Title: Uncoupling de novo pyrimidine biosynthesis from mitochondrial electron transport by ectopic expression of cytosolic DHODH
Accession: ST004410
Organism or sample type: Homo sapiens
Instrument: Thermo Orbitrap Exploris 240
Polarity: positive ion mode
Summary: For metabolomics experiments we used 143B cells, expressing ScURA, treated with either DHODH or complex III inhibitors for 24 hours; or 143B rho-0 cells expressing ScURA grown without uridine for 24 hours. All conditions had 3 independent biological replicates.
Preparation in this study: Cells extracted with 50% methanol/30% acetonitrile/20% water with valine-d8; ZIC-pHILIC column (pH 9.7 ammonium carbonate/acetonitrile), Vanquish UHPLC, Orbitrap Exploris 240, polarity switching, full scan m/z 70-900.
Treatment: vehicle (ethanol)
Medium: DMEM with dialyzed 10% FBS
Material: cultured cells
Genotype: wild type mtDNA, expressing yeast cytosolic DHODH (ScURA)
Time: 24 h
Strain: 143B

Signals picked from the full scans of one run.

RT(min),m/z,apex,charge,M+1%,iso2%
15.40,654.830,9.9e4,-,-,-
15.40,548.866,9.7e4,-,-,-
15.40,526.884,9.5e4,-,-,-
15.40,592.829,9.2e4,-,-,-
15.40,546.803,8.8e4,-,-,-
15.40,614.811,8.3e4,-,-,-
15.40,636.793,8.0e4,-,-,-
15.40,676.812,7.1e4,-,-,-
15.40,164.930,6.5e4,-,-,-
15.40,716.830,6.4e4,-,-,-
15.40,608.778,6.3e4,-,-,-
15.40,592.805,6.2e4,-,-,-
15.40,226.904,6.2e4,-,-,-
15.43,304.892,8.6e4,-,-,-
15.43,590.792,7.6e4,-,-,-
15.43,217.107,6.9e4,-,-,-
15.45,370.863,2.0e5,-,-,-
15.46,264.899,9.9e5,-,-,-
15.46,348.882,1.7e5,-,-,-
15.46,202.922,7.3e4,-,-,-
15.46,410.882,6.2e4,-,-,-
15.48,286.881,6.0e5,-,-,-
15.48,554.802,7.9e4,-,-,-
15.51,532.820,6.4e4,-,-,-
15.52,342.848,2.0e5,-,-,-
15.54,568.809,8.9e4,-,-,-
15.54,492.802,6.7e4,-,-,-
15.56,217.107,7.8e4,-,-,-
15.56,448.838,7.2e4,-,-,-
15.57,408.819,1.2e5,-,-,-
15.59,470.820,9.3e4,-,-,-
15.60,546.828,1.2e5,-,-,-
15.60,386.837,1.1e5,-,-,-
15.62,484.827,1.7e5,-,-,-
15.65,282.910,7.2e4,-,-,-
15.67,302.855,3.1e5,-,-,-
15.68,280.873,5.4e5,-,-,-
15.68,462.845,3.9e5,-,-,-
15.68,364.855,8.9e4,-,-,-
15.70,500.801,1.3e5,-,-,-
15.70,318.829,9.6e4,-,-,-
15.70,562.802,9.0e4,-,-,-
15.71,698.749,6.4e4,-,-,-
15.73,584.784,7.3e4,-,-,-
15.74,258.891,5.6e5,-,-,-
15.76,194.085,9.0e5,-,-,-
15.76,440.863,4.8e5,-,-,-
15.76,478.819,2.4e5,-,-,-
15.76,660.792,1.3e5,-,-,-
15.76,274.865,9.0e4,-,-,-
15.78,296.847,1.5e5,-,-,-
15.78,682.774,8.5e4,-,-,-
15.81,654.785,1.0e5,-,-,-
15.81,472.811,7.7e4,-,-,-
15.82,494.793,7.3e4,-,-,-
15.84,638.810,1.6e5,-,-,-
15.87,632.803,1.2e5,-,-,-
15.89,236.909,5.3e5,-,-,-
15.89,434.855,3.4e5,-,-,-
15.90,456.837,2.9e5,-,-,-
15.92,676.767,7.9e4,-,-,-
15.93,104.071,7.7e5,-,-,-
15.93,412.873,3.3e5,-,-,-
15.95,418.881,6.9e5,-,-,-
15.95,616.827,2.3e5,-,-,-
16.00,277.095,8.6e4,-,-,-
16.00,156.077,6.3e4,-,-,-
16.01,396.899,1.0e6,-,-,-
16.01,588.839,1.2e5,-,-,-
16.01,792.793,7.6e4,-,-,-
16.03,610.820,1.4e5,-,-,-
16.04,594.845,3.5e5,-,-,-
16.04,176.966,6.9e4,-,-,-
16.07,214.927,2.1e5,-,-,-
16.11,104.071,8.5e5,-,-,-
16.11,390.891,1.4e5,-,-,-
16.11,212.090,7.1e4,-,-,-
16.18,280.914,7.7e4,-,-,-
16.23,572.863,5.2e5,-,-,-
16.23,770.811,1.2e5,-,-,-
16.29,176.974,1.6e5,-,-,-
16.29,74.097,9.6e4,-,-,-
16.32,594.832,8.3e4,-,-,-
16.34,235.966,2.7e5,-,-,-
16.34,123.040,1.8e5,1,16,-
16.34,239.967,1.4e5,1,12,-
16.36,104.071,9.2e5,-,-,-
16.39,178.975,9.6e4,-,-,-
16.42,300.202,1.6e5,-,-,-
16.45,176.974,1.6e5,-,-,-
16.45,212.100,1.4e5,-,-,-
16.48,328.197,1.2e5,1,17,-
16.50,748.829,1.9e5,-,-,-
16.50,178.107,1.6e5,-,-,-
16.51,572.850,1.2e5,-,-,-
16.51,212.089,9.1e4,-,-,-
16.54,74.060,9.4e4,-,-,-
16.54,177.975,9.3e4,-,-,-
16.54,252.144,6.7e4,-,-,-
16.57,104.071,9.3e5,-,-,-
